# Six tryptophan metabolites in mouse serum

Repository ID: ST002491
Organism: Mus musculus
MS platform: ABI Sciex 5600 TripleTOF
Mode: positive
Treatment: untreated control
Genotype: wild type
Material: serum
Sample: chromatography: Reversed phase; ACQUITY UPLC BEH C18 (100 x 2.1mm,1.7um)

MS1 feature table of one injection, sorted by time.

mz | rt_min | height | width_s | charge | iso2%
892.530 | 16.91 | 1.3e3 | 26 | - | -
328.159 | 16.91 | 1.2e3 | 10 | - | -
333.239 | 16.91 | 9.6e2 | 10 | - | -
406.193 | 16.91 | 8.2e2 | 10 | - | -
267.164 | 16.91 | 7.2e2 | 21 | - | -
547.353 | 16.91 | 6.8e2 | 19 | - | -
833.576 | 16.91 | 5.9e2 | 52 | - | -
762.541 | 16.91 | 5.9e2 | 12 | - | -
644.292 | 16.91 | 5.8e2 | 45 | - | -
489.305 | 16.91 | 4.8e2 | 36 | - | -
226.181 | 16.91 | 4.5e2 | 45 | - | -
283.175 | 16.91 | 3.7e2 | 14 | - | -
85.941 | 16.91 | 3.5e2 | 31 | - | -
447.385 | 16.91 | 3.2e2 | 17 | - | -
128.961 | 16.91 | 2.8e2 | 19 | - | -
311.295 | 16.95 | 2.1e3 | 31 | - | -
377.327 | 16.95 | 1.2e3 | 21 | 1 | -
273.168 | 16.95 | 8.2e2 | 131 | - | -
896.557 | 16.95 | 7.8e2 | 14 | - | -
706.465 | 16.95 | 7.1e2 | 17 | - | -
350.327 | 16.95 | 3.8e2 | 19 | - | -
570.459 | 16.99 | 9.2e2 | 19 | - | -
744.486 | 16.99 | 5.6e2 | 21 | - | -
862.496 | 16.99 | 5.5e2 | 19 | - | -
116.071 | 16.99 | 2.1e2 | 10 | - | -
606.453 | 17.03 | 7.7e2 | 19 | - | -
527.434 | 17.03 | 6.5e2 | 24 | - | -
702.471 | 17.03 | 6.4e2 | 21 | - | -
887.524 | 17.03 | 5.4e2 | 17 | - | -
930.570 | 17.03 | 5.1e2 | 17 | - | -
362.278 | 17.03 | 4.4e2 | 17 | - | -
628.428 | 17.03 | 4.3e2 | 12 | - | -
824.563 | 17.07 | 7.5e2 | 40 | - | -
808.517 | 17.07 | 7.2e2 | 7 | - | -
840.567 | 17.07 | 6.1e2 | 24 | - | -
443.753 | 17.07 | 3.8e2 | 10 | - | -
483.409 | 17.11 | 9.4e2 | 19 | - | -
359.153 | 17.11 | 8.7e2 | 19 | - | -
622.413 | 17.11 | 8.3e2 | 19 | - | -
778.076 | 17.11 | 7.2e2 | 21 | - | -
297.658 | 17.15 | 1.5e3 | 10 | - | -
421.352 | 17.15 | 6.7e2 | 19 | - | -
535.402 | 17.15 | 5.8e2 | 14 | - | -
821.550 | 17.15 | 5.1e2 | 21 | - | -
576.344 | 17.15 | 5.0e2 | 10 | - | -
418.244 | 17.15 | 4.6e2 | 17 | - | -
850.527 | 17.15 | 4.3e2 | 19 | - | -
422.764 | 17.15 | 4.0e2 | 24 | - | -
118.086 | 17.15 | 3.5e2 | 12 | - | -
816.571 | 17.19 | 1.2e3 | 17 | 1 | -
902.465 | 17.19 | 1.2e3 | 36 | - | -
861.498 | 17.19 | 9.0e2 | 17 | - | -
775.563 | 17.19 | 8.7e2 | 40 | - | -
364.257 | 17.19 | 7.9e2 | 21 | - | -
777.530 | 17.19 | 7.6e2 | 31 | - | -
381.301 | 17.19 | 6.9e2 | 19 | - | -
402.768 | 17.19 | 6.0e2 | 19 | - | -
698.441 | 17.19 | 5.8e2 | 12 | - | -
800.029 | 17.19 | 5.8e2 | 21 | - | -
319.159 | 17.19 | 5.7e2 | 21 | - | -
426.309 | 17.19 | 5.0e2 | 31 | - | -
313.907 | 17.19 | 3.6e2 | 24 | - | -
348.202 | 17.19 | 3.3e2 | 36 | - | -
419.242 | 17.23 | 1.2e3 | 21 | - | -
479.333 | 17.23 | 1.0e3 | 29 | - | -
301.162 | 17.23 | 8.0e2 | 24 | - | -
257.136 | 17.23 | 5.8e2 | 97 | - | -
887.511 | 17.23 | 5.5e2 | 10 | - | -
386.352 | 17.23 | 4.3e2 | 24 | - | -
359.315 | 17.27 | 1.9e3 | 19 | - | -
800.021 | 17.27 | 1.4e3 | 21 | - | -
627.295 | 17.27 | 1.3e3 | 33 | - | -
309.227 | 17.27 | 6.7e2 | 17 | - | -
573.873 | 17.31 | 1.8e3 | 12 | 2 | -
506.225 | 17.31 | 1.7e3 | 12 | - | -
341.305 | 17.31 | 1.3e3 | 24 | - | -
341.177 | 17.31 | 9.6e2 | 21 | - | -
900.521 | 17.31 | 8.5e2 | 24 | - | -
344.267 | 17.31 | 7.1e2 | 14 | - | -
236.163 | 17.31 | 6.7e2 | 19 | - | -
447.294 | 17.31 | 5.8e2 | 45 | - | -
818.516 | 17.34 | 2.2e3 | 43 | 1 | -
786.537 | 17.34 | 1.8e3 | 10 | - | -
872.556 | 17.34 | 1.8e3 | 10 | - | -
413.269 | 17.34 | 1.6e3 | 12 | - | -
331.209 | 17.34 | 1.5e3 | 40 | - | -
667.283 | 17.34 | 1.4e3 | 19 | - | -
353.216 | 17.34 | 1.4e3 | 14 | - | -
518.327 | 17.34 | 1.3e3 | 21 | - | -
794.533 | 17.34 | 1.2e3 | 17 | - | -
285.130 | 17.34 | 1.1e3 | 19 | - | -
628.298 | 17.34 | 9.1e2 | 19 | - | -
441.208 | 17.34 | 8.9e2 | 21 | - | -
367.271 | 17.34 | 7.7e2 | 33 | - | -
274.274 | 17.34 | 7.3e2 | 29 | - | -
229.196 | 17.34 | 6.6e2 | 10 | - | -
850.593 | 17.34 | 6.4e2 | 31 | - | -
798.563 | 17.38 | 2.1e3 | 19 | - | -
820.547 | 17.38 | 2.0e3 | 17 | - | -
799.574 | 17.38 | 1.8e3 | 14 | - | -
526.433 | 17.38 | 1.8e3 | 17 | - | -
838.557 | 17.38 | 1.7e3 | 12 | - | -
814.555 | 17.38 | 1.7e3 | 26 | - | -
808.574 | 17.38 | 1.7e3 | 71 | - | -
800.535 | 17.38 | 1.4e3 | 59 | - | -
417.242 | 17.38 | 1.3e3 | 33 | - | -
345.283 | 17.38 | 1.3e3 | 17 | - | -
594.376 | 17.38 | 1.1e3 | 14 | - | -
343.263 | 17.42 | 1.6e3 | 24 | - | -
385.347 | 17.42 | 1.6e3 | 55 | - | -
845.539 | 17.42 | 1.2e3 | 43 | - | -
645.303 | 17.42 | 1.2e3 | 36 | - | -
326.156 | 17.42 | 1.1e3 | 17 | - | -
754.546 | 17.42 | 8.6e2 | 21 | - | -
692.568 | 17.42 | 5.7e2 | 24 | - | -
892.535 | 17.46 | 1.9e3 | 14 | - | -
318.229 | 17.46 | 1.7e3 | 7 | - | -
299.196 | 17.46 | 1.4e3 | 7 | - | -
350.177 | 17.46 | 1.2e3 | 10 | - | -
356.174 | 17.46 | 1.0e3 | 10 | - | -
171.138 | 17.46 | 7.9e2 | 10 | - | -
309.205 | 17.46 | 7.9e2 | 14 | - | -
860.496 | 17.50 | 2.1e3 | 31 | - | -
438.382 | 17.50 | 9.3e2 | 10 | - | -
874.579 | 17.50 | 8.6e2 | 55 | - | -
862.495 | 17.54 | 9.4e2 | 12 | - | -
744.477 | 17.54 | 8.9e2 | 14 | - | -
665.267 | 17.54 | 7.0e2 | 12 | - | -
426.310 | 17.54 | 6.5e2 | 14 | - | -
872.451 | 17.54 | 5.9e2 | 12 | - | -
361.275 | 17.58 | 2.1e3 | 38 | - | -
383.367 | 17.58 | 1.6e3 | 24 | 1 | -
800.029 | 17.58 | 1.5e3 | 19 | - | -
884.497 | 17.58 | 1.0e3 | 26 | - | -
126.962 | 17.58 | 9.1e2 | 192 | - | -
779.065 | 17.58 | 8.5e2 | 21 | - | -
267.159 | 17.58 | 4.5e2 | 17 | - | -
764.560 | 17.62 | 1.9e3 | 52 | - | -
902.457 | 17.62 | 1.3e3 | 10 | - | -
266.173 | 17.62 | 5.7e2 | 14 | - | -
381.298 | 17.66 | 1.6e3 | 10 | - | -
903.464 | 17.66 | 1.4e3 | 33 | - | -
403.280 | 17.66 | 1.3e3 | 10 | - | -
906.567 | 17.66 | 1.2e3 | 21 | - | -
580.296 | 17.66 | 1.1e3 | 43 | - | -
339.118 | 17.66 | 9.8e2 | 17 | - | -
359.204 | 17.66 | 9.0e2 | 78 | - | -
847.555 | 17.70 | 1.7e3 | 12 | - | -
359.153 | 17.70 | 1.7e3 | 45 | - | -
799.530 | 17.70 | 1.5e3 | 33 | - | -
808.513 | 17.70 | 1.5e3 | 40 | - | -
578.419 | 17.70 | 1.2e3 | 19 | - | -
143.959 | 17.70 | 1.0e3 | 45 | - | -
823.547 | 17.70 | 8.7e2 | 10 | - | -
921.484 | 17.70 | 8.6e2 | 10 | - | -
659.255 | 17.70 | 8.6e2 | 29 | - | -
395.265 | 17.70 | 8.0e2 | 17 | - | -
441.212 | 17.70 | 7.3e2 | 19 | - | -
392.230 | 17.70 | 6.5e2 | 14 | - | -
286.230 | 17.74 | 1.8e3 | 10 | - | -
597.303 | 17.74 | 1.7e3 | 36 | - | -
809.515 | 17.74 | 1.6e3 | 24 | 2 | -
758.560 | 17.74 | 1.5e3 | 14 | - | -
882.480 | 17.74 | 1.3e3 | 36 | - | -
553.253 | 17.74 | 1.3e3 | 14 | - | -
319.161 | 17.74 | 1.3e3 | 29 | - | -
741.562 | 17.74 | 1.2e3 | 57 | - | -
842.517 | 17.74 | 1.2e3 | 12 | - | -
548.300 | 17.74 | 1.1e3 | 7 | - | -
309.131 | 17.74 | 1.1e3 | 45 | - | -
800.581 | 17.74 | 1.0e3 | 19 | - | -
335.125 | 17.74 | 7.4e2 | 43 | - | -
470.335 | 17.74 | 6.6e2 | 26 | - | -
325.203 | 17.74 | 6.4e2 | 10 | - | -
586.416 | 17.74 | 6.1e2 | 29 | - | -
353.299 | 17.78 | 2.1e3 | 59 | - | -
820.510 | 17.78 | 1.6e3 | 24 | - | -
228.196 | 17.78 | 1.5e3 | 59 | - | -
880.556 | 17.78 | 1.3e3 | 26 | - | -
605.303 | 17.78 | 1.2e3 | 33 | - | -
182.962 | 17.78 | 1.2e3 | 166 | - | -
250.178 | 17.78 | 1.1e3 | 192 | - | -
126.963 | 17.78 | 1.1e3 | 33 | - | -
402.349 | 17.78 | 9.7e2 | 12 | - | -
422.257 | 17.78 | 8.2e2 | 29 | - | -
823.569 | 17.78 | 8.2e2 | 24 | - | -
730.469 | 17.78 | 6.8e2 | 31 | - | -
150.127 | 17.78 | 4.1e2 | 19 | - | -
784.567 | 17.82 | 2.0e3 | 38 | - | -
811.525 | 17.82 | 1.7e3 | 14 | - | -
619.285 | 17.82 | 1.6e3 | 38 | - | -
797.545 | 17.82 | 1.4e3 | 31 | - | -
861.497 | 17.82 | 1.3e3 | 59 | - | -
124.086 | 17.82 | 1.2e3 | 200 | - | -
788.541 | 17.82 | 1.2e3 | 19 | - | -
868.543 | 17.82 | 1.1e3 | 21 | - | -
303.305 | 17.82 | 7.6e2 | 24 | - | -
420.740 | 17.82 | 7.2e2 | 14 | - | -
215.125 | 17.82 | 6.9e2 | 43 | - | -
226.181 | 17.82 | 5.4e2 | 40 | - | -
